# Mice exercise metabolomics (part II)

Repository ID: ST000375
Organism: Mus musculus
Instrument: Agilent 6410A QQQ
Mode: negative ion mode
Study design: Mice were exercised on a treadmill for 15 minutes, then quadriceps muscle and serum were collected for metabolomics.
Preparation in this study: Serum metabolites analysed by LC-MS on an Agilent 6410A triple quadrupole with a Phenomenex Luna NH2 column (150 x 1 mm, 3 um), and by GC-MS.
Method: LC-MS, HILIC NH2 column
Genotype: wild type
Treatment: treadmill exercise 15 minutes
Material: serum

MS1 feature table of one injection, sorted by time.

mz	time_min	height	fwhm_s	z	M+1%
174.064	27.22	1.1e3	30	-	-
339.038	27.27	1.4e3	21	-	-
209.940	27.28	2.2e3	67	-	-
248.049	27.28	1.1e3	24	-	-
250.986	27.28	1.0e3	16	-	-
341.036	27.28	8.4e2	28	-	-
271.165	27.30	1.2e3	9	-	-
134.901	27.32	1.5e3	26	-	-
272.887	27.32	1.1e3	6	-	-
233.930	27.33	3.5e3	41	-	-
312.914	27.33	2.3e3	32	-	-
287.918	27.33	2.1e3	69	-	-
171.144	27.33	1.6e3	20	-	-
259.820	27.33	8.0e2	5	-	-
136.896	27.35	8.5e2	15	-	-
377.091	27.35	8.3e2	29	-	-
199.176	27.37	1.1e3	23	-	-
488.285	27.37	9.1e2	18	-	-
157.128	27.40	2.1e3	34	-	-
192.076	27.40	1.3e3	13	-	-
417.081	27.40	8.9e2	6	-	-
235.188	27.42	1.8e3	16	-	-
461.278	27.42	8.4e2	16	-	-
449.301	27.43	9.0e2	9	-	-
263.059	27.45	1.1e3	44	-	-
289.915	27.45	9.3e2	7	-	-
156.951	27.45	8.4e2	17	-	-
257.830	27.47	1.7e3	16	-	-
193.063	27.47	1.4e3	23	-	-
274.057	27.47	1.3e3	24	-	-
248.056	27.47	1.1e3	16	-	-
219.855	27.47	1.1e3	16	-	-
345.101	27.47	9.1e2	23	-	-
258.933	27.48	3.5e3	17	-	-
364.896	27.48	2.2e3	26	1	26
312.918	27.48	2.0e3	9	-	-
292.903	27.48	2.0e3	20	-	-
261.068	27.48	1.9e3	16	-	-
208.081	27.48	1.8e3	16	-	-
194.913	27.50	2.8e3	31	-	-
209.944	27.52	1.8e3	16	-	-
208.077	27.52	1.7e3	22	-	-
272.889	27.52	1.2e3	7	-	-
256.247	27.52	1.1e3	17	-	-
234.934	27.53	2.8e3	16	-	-
157.132	27.53	2.2e3	18	-	-
199.179	27.53	9.9e2	7	-	-
199.176	27.55	1.3e3	21	-	-
339.044	27.57	1.3e3	18	-	-
268.907	27.57	8.3e2	10	-	-
885.550	27.58	1.1e3	28	-	-
694.959	27.58	8.3e2	88	-	-
332.925	27.58	8.2e2	22	-	-
199.815	27.58	8.1e2	21	-	-
115.085	27.60	9.8e2	15	-	-
259.927	27.60	9.0e2	11	-	-
59.022	27.60	8.7e2	20	-	-
119.036	27.62	2.6e3	23	-	-
214.925	27.63	1.3e3	11	-	-
195.821	27.63	1.1e3	14	-	-
330.984	27.63	9.8e2	9	-	-
866.563	27.63	8.7e2	24	1	70
380.984	27.63	8.1e2	6	-	-
289.912	27.67	8.1e2	12	-	-
233.931	27.68	2.9e3	20	-	-
171.147	27.68	1.5e3	9	-	-
211.937	27.68	9.2e2	29	-	-
366.894	27.72	1.4e3	74	-	-
195.041	27.72	9.5e2	12	-	-
417.083	27.72	9.1e2	9	-	-
285.107	27.73	2.1e3	64	-	-
325.027	27.73	1.8e3	35	-	-
790.541	27.73	1.2e3	40	1	56
116.968	27.73	8.4e2	13	-	-
280.991	27.73	8.3e2	10	-	-
194.913	27.75	3.2e3	33	-	-
115.081	27.75	1.3e3	34	-	-
339.038	27.75	1.2e3	23	-	-
250.987	27.75	8.7e2	7	-	-
227.206	27.77	1.5e3	32	-	-
196.911	27.77	1.2e3	18	-	-
840.537	27.77	9.1e2	16	-	-
261.059	27.78	2.4e3	9	-	-
234.925	27.80	2.9e3	8	-	-
171.142	27.80	1.4e3	13	-	-
271.164	27.80	1.1e3	37	-	-
174.064	27.80	1.0e3	19	-	-
157.128	27.82	2.1e3	19	-	-
136.939	27.82	2.0e3	15	-	-
255.827	27.82	1.2e3	36	-	-
219.850	27.82	1.1e3	31	-	-
337.900	27.82	8.0e2	15	-	-
312.913	27.83	2.3e3	39	-	-
177.046	27.83	1.0e3	16	-	-
503.277	27.83	1.0e3	27	-	-
487.284	27.85	1.3e3	11	-	-
330.979	27.85	9.4e2	16	-	-
283.270	27.87	2.4e3	21	-	-
261.063	27.88	2.1e3	13	-	-
272.887	27.88	1.4e3	19	-	-
248.046	27.92	9.6e2	12	-	-
249.048	27.93	3.3e3	14	-	-
176.055	27.93	2.5e3	14	-	-
193.064	27.93	1.4e3	12	-	-
255.832	27.93	1.3e3	12	-	-
487.291	27.93	1.2e3	6	-	-
263.065	27.93	1.0e3	9	-	-
345.098	27.93	8.0e2	9	-	-
233.930	27.95	2.7e3	33	-	-
417.077	27.95	1.2e3	37	-	-
119.036	27.97	2.2e3	12	-	-
115.085	27.97	1.3e3	10	-	-
214.921	27.97	1.2e3	25	-	-
124.012	27.97	8.6e2	6	-	-
310.912	27.98	1.2e3	12	-	-
289.920	27.98	9.1e2	11	-	-
195.040	27.98	8.1e2	19	-	-
171.145	28.00	1.4e3	6	-	-
59.018	28.02	1.1e3	33	-	-
233.935	28.03	2.4e3	14	-	-
364.898	28.03	1.6e3	26	-	-
274.058	28.03	1.2e3	33	-	-
193.059	28.05	1.5e3	31	-	-
208.081	28.07	1.6e3	7	-	-
339.044	28.07	1.3e3	22	-	-
280.994	28.08	8.7e2	17	-	-
336.903	28.10	2.3e3	33	-	-
330.930	28.10	1.6e3	6	-	-
249.043	28.12	3.5e3	41	-	-
283.269	28.12	2.4e3	8	-	-
136.941	28.12	1.7e3	12	-	-
310.907	28.12	1.3e3	6	-	-
314.914	28.12	9.2e2	10	-	-
195.912	28.12	8.0e2	12	-	-
171.143	28.13	1.7e3	26	-	-
806.991	28.13	9.2e2	48	-	-
199.809	28.13	9.2e2	25	-	-
195.817	28.15	1.3e3	29	-	-
199.176	28.15	1.3e3	16	-	-
196.911	28.17	1.1e3	19	-	-
487.286	28.17	1.0e3	12	-	-
177.046	28.17	9.9e2	10	-	-
211.936	28.17	9.5e2	8	-	-
248.978	28.18	3.7e3	33	-	-
285.104	28.18	2.2e3	38	-	-
209.074	28.20	1.2e3	19	-	-
230.996	28.20	9.2e2	24	-	-
261.061	28.22	2.5e3	15	-	-
174.963	28.22	1.6e3	10	-	-
272.890	28.23	1.7e3	12	-	-
380.984	28.23	8.0e2	20	-	-
248.051	28.25	1.2e3	10	-	-
345.096	28.25	8.9e2	24	-	-
174.958	28.30	1.5e3	24	-	-
233.928	28.32	2.6e3	14	-	-
208.077	28.32	1.7e3	17	-	-
487.285	28.32	1.1e3	16	-	-
256.239	28.33	9.9e2	9	-	-
211.940	28.35	9.4e2	17	-	-
312.915	28.37	2.1e3	15	-	-
310.905	28.37	1.3e3	26	-	-
271.162	28.37	9.7e2	36	-	-
268.909	28.38	9.4e2	5	-	-
193.060	28.40	1.8e3	8	-	-
211.934	28.42	9.3e2	11	-	-
285.106	28.43	2.3e3	8	-	-
214.918	28.43	1.1e3	35	-	-
726.508	28.43	8.9e2	13	-	-
177.045	28.45	1.1e3	24	-	-
263.062	28.47	1.1e3	8	-	-
230.992	28.47	9.7e2	14	-	-
176.050	28.48	2.3e3	17	-	-
234.927	28.48	2.1e3	8	-	-
233.931	28.48	1.9e3	6	-	-
272.888	28.48	1.9e3	11	-	-
157.127	28.50	2.4e3	46	-	-
143.111	28.50	1.4e3	17	-	-
196.906	28.50	1.2e3	7	-	-
263.059	28.50	1.0e3	22	-	-
330.925	28.52	1.4e3	16	-	-
268.907	28.52	8.7e2	14	-	-
255.826	28.53	1.1e3	15	-	-
219.853	28.53	9.4e2	27	-	-
173.961	28.55	1.4e3	17	-	-
174.063	28.55	8.8e2	22	-	-
209.073	28.57	1.1e3	14	-	-
230.989	28.57	8.4e2	5	-	-
195.039	28.57	8.3e2	19	-	-
194.911	28.58	3.3e3	54	-	-
265.152	28.58	2.7e3	38	-	-
312.912	28.58	1.9e3	59	1	27
724.991	28.58	1.4e3	108	-	-
197.815	28.58	1.4e3	8	-	-
257.825	28.58	8.8e2	8	-	-
199.175	28.62	1.2e3	18	-	-
235.187	28.63	1.5e3	46	-	-
724.488	28.63	1.5e3	106	-	-
284.271	28.63	8.2e2	16	-	-
248.977	28.65	3.9e3	17	-	-
258.927	28.65	3.1e3	24	-	-
285.103	28.65	2.6e3	14	-	-
171.141	28.65	1.6e3	6	-	-
487.285	28.65	8.1e2	5	-	-
345.092	28.68	9.4e2	69	-	-
310.910	28.72	1.0e3	8	-	-
285.105	28.73	2.6e3	10	-	-
176.053	28.73	2.6e3	4	-	-
272.889	28.73	2.0e3	37	-	-
417.075	28.73	1.5e3	15	-	-
314.910	28.73	1.0e3	33	-	-
227.207	28.75	1.4e3	22	-	-
196.908	28.75	1.1e3	72	-	-
199.176	28.75	1.0e3	4	-	-
274.058	28.77	1.0e3	15	-	-
258.924	28.82	2.7e3	5	-	-
339.039	28.82	1.5e3	56	-	-
263.059	28.82	1.2e3	12	-	-
124.013	28.82	9.2e2	45	-	-
134.899	28.83	1.7e3	11	-	-
287.917	28.85	1.6e3	18	-	-
257.824	28.85	9.8e2	20	-	-
129.095	28.85	9.2e2	67	-	-
248.048	28.87	1.4e3	39	-	-
713.495	28.87	9.6e2	50	-	-
234.927	28.88	2.0e3	11	-	-
255.826	28.88	1.1e3	19	-	-
211.938	28.88	8.2e2	17	-	-
285.108	28.90	2.4e3	10	-	-
174.963	28.90	1.1e3	4	-	-
174.065	28.90	8.4e2	10	-	-
195.039	28.90	8.1e2	17	-	-
364.895	28.92	1.3e3	43	-	-
121.034	28.92	8.7e2	27	-	-
171.144	28.93	1.9e3	18	-	-
208.074	28.97	1.7e3	13	-	-
115.081	28.97	1.2e3	23	-	-
136.896	28.97	9.3e2	30	-	-
694.962	28.97	9.3e2	49	-	-
194.909	28.98	3.0e3	13	-	-
234.925	28.98	2.0e3	13	-	-
199.174	29.00	1.5e3	32	-	-
274.055	29.02	9.9e2	23	-	-
712.487	29.02	9.4e2	73	-	-
248.047	29.03	1.6e3	33	-	-
330.980	29.03	1.1e3	48	-	-
230.995	29.03	8.4e2	10	-	-
199.809	29.03	8.0e2	32	-	-
288.913	29.07	3.6e3	23	-	-
258.925	29.07	2.8e3	65	-	-
136.939	29.07	1.6e3	13	-	-
263.059	29.07	1.2e3	11	-	-
280.991	29.08	1.0e3	32	-	-
713.997	29.08	8.4e2	28	-	-
193.057	29.10	1.8e3	14	-	-
249.041	29.12	3.9e3	55	1	15
233.930	29.13	2.2e3	34	-	-
310.903	29.13	1.0e3	10	-	-
257.927	29.13	8.7e2	22	-	-
285.107	29.15	2.3e3	14	-	-
330.928	29.15	1.4e3	12	-	-
287.917	29.15	1.4e3	48	-	-
171.141	29.17	1.8e3	15	-	-
197.814	29.18	1.4e3	12	-	-
199.811	29.18	8.3e2	25	-	-
208.077	29.20	2.2e3	37	-	-
234.929	29.20	1.9e3	16	-	-
265.155	29.22	2.5e3	10	1	17
366.895	29.22	8.0e2	13	-	-
265.152	29.23	3.0e3	73	-	-
157.129	29.23	2.1e3	18	1	20
196.911	29.23	1.2e3	16	-	-
336.900	29.27	1.6e3	8	-	-
327.025	29.27	8.1e2	10	-	-
248.051	29.28	1.3e3	15	-	-
173.961	29.28	1.2e3	20	-	-
230.991	29.28	9.0e2	45	-	-
314.913	29.30	8.7e2	21	-	-
261.060	29.32	2.6e3	26	-	-
364.892	29.32	1.1e3	141	-	-
271.163	29.32	1.0e3	39	-	-
738.503	29.32	1.0e3	79	1	53
744.954	29.32	8.9e2	68	-	-
134.899	29.33	2.0e3	79	-	-
712.990	29.35	9.2e2	111	-	-
157.125	29.38	2.2e3	9	-	-
725.496	29.38	2.0e3	105	2	73
274.054	29.38	9.8e2	9	-	-
265.156	29.40	2.6e3	8	-	-
261.064	29.42	2.8e3	10	-	-
310.907	29.42	9.3e2	38	-	-
171.143	29.43	2.0e3	95	-	-
233.930	29.43	1.9e3	36	-	-
312.910	29.43	1.7e3	8	-	-
143.113	29.43	1.6e3	46	-	-
288.912	29.45	3.7e3	163	-	-
119.034	29.45	3.0e3	95	-	-
234.926	29.45	2.0e3	11	-	-
250.984	29.45	9.2e2	21	-	-
271.087	29.45	8.1e2	13	-	-
339.041	29.47	1.3e3	27	-	-
330.980	29.47	1.0e3	40	-	-
176.051	29.48	2.5e3	52	-	-
417.072	29.48	1.5e3	10	-	-
195.814	29.48	1.4e3	72	-	-
263.061	29.48	1.3e3	7	-	-
115.081	29.48	1.2e3	20	-	-
59.017	29.48	1.1e3	85	-	-
209.073	29.50	1.1e3	41	-	-
380.980	29.50	8.8e2	67	-	-
330.923	29.52	1.5e3	120	-	-
274.058	29.58	1.1e3	25	-	-
256.244	29.60	1.1e3	8	-	-
364.898	29.60	9.9e2	10	-	-
257.930	29.60	8.2e2	11	-	-
283.269	29.65	3.1e3	147	-	-
174.959	29.65	1.1e3	156	-	-
173.964	29.65	1.1e3	48	-	-
314.909	29.67	1.0e3	25	-	-
177.047	29.68	1.2e3	31	-	-
119.036	29.70	2.5e3	12	-	-
193.059	29.70	2.0e3	11	-	-
197.812	29.70	1.6e3	72	-	-
283.273	29.72	3.1e3	9	-	-
288.916	29.72	3.0e3	15	-	-
417.078	29.72	1.5e3	107	-	-
744.955	29.72	1.0e3	124	-	-
227.207	29.73	1.7e3	62	-	-
195.815	29.73	1.4e3	23	-	-
199.175	29.73	1.2e3	25	-	-
263.059	29.73	1.2e3	16	-	-
136.895	29.75	8.2e2	27	-	-
285.108	29.77	2.9e3	9	-	-
115.083	29.77	1.4e3	9	-	-
345.097	29.77	9.0e2	18	-	-
256.240	29.80	1.4e3	15	-	-
713.495	29.82	1.0e3	85	-	-
326.029	29.85	8.6e2	7	-	-
310.906	29.85	8.1e2	29	-	-
193.058	29.87	1.9e3	23	-	-
726.502	29.87	1.3e3	154	2	47
274.057	29.87	1.2e3	7	-	-
177.043	29.87	9.4e2	10	-	-
261.063	29.88	3.0e3	22	-	-
208.075	29.88	2.1e3	98	-	-
339.037	29.88	1.2e3	36	-	-
287.914	29.88	1.2e3	8	-	-
176.050	29.90	2.4e3	9	-	-
312.911	29.92	1.9e3	17	-	-
272.887	29.92	1.6e3	94	-	-
256.242	29.97	1.4e3	16	-	-
214.918	29.98	1.0e3	30	-	-
194.912	30.00	3.4e3	41	-	-
197.816	30.00	1.4e3	11	-	-
790.542	30.02	9.8e2	29	-	-
327.024	30.02	8.9e2	49	-	-
235.185	30.03	1.5e3	80	-	-
136.939	30.03	1.3e3	19	-	-
289.913	30.05	8.3e2	54	-	-
194.910	30.07	2.9e3	53	-	-
330.981	30.07	1.3e3	13	-	-
258.923	30.08	2.6e3	5	-	-
195.816	30.08	1.4e3	16	-	-
280.990	30.08	8.9e2	25	-	-
314.910	30.08	8.3e2	27	-	-
209.939	30.10	1.5e3	27	-	-
380.978	30.10	8.0e2	55	-	-
233.927	30.12	2.0e3	32	-	-
241.224	30.12	1.4e3	6	-	-
130.997	30.12	1.0e3	36	-	-
364.897	30.12	9.5e2	23	-	-
292.897	30.12	9.2e2	13	-	-
209.073	30.13	1.2e3	10	-	-
176.049	30.18	2.4e3	20	-	-
292.893	30.18	9.4e2	32	-	-
332.920	30.18	8.6e2	58	-	-
225.083	30.22	8.0e2	11	-	-
312.911	30.23	1.7e3	52	-	-
173.962	30.23	1.0e3	42	-	-
134.896	30.25	1.4e3	10	-	-
271.163	30.28	1.1e3	58	-	-
287.915	30.30	1.4e3	66	-	-
193.058	30.32	2.2e3	39	1	16
339.034	30.33	1.1e3	5	-	-
250.985	30.35	1.1e3	15	-	-
330.976	30.35	8.2e2	24	-	-
177.043	30.37	1.2e3	13	-	-
235.184	30.38	1.4e3	20	-	-
263.059	30.38	1.4e3	34	-	-
124.011	30.38	9.9e2	70	-	-
314.908	30.40	1.0e3	26	-	-
176.050	30.42	1.9e3	8	-	-
209.936	30.42	1.2e3	10	-	-
199.808	30.43	1.1e3	115	-	-
233.931	30.45	1.7e3	6	-	-
195.817	30.50	1.3e3	8	-	-
177.047	30.50	1.1e3	12	-	-
209.069	30.52	1.1e3	26	-	-
280.994	30.52	8.4e2	4	-	-
258.925	30.53	2.7e3	42	-	-
339.038	30.53	1.3e3	44	-	-
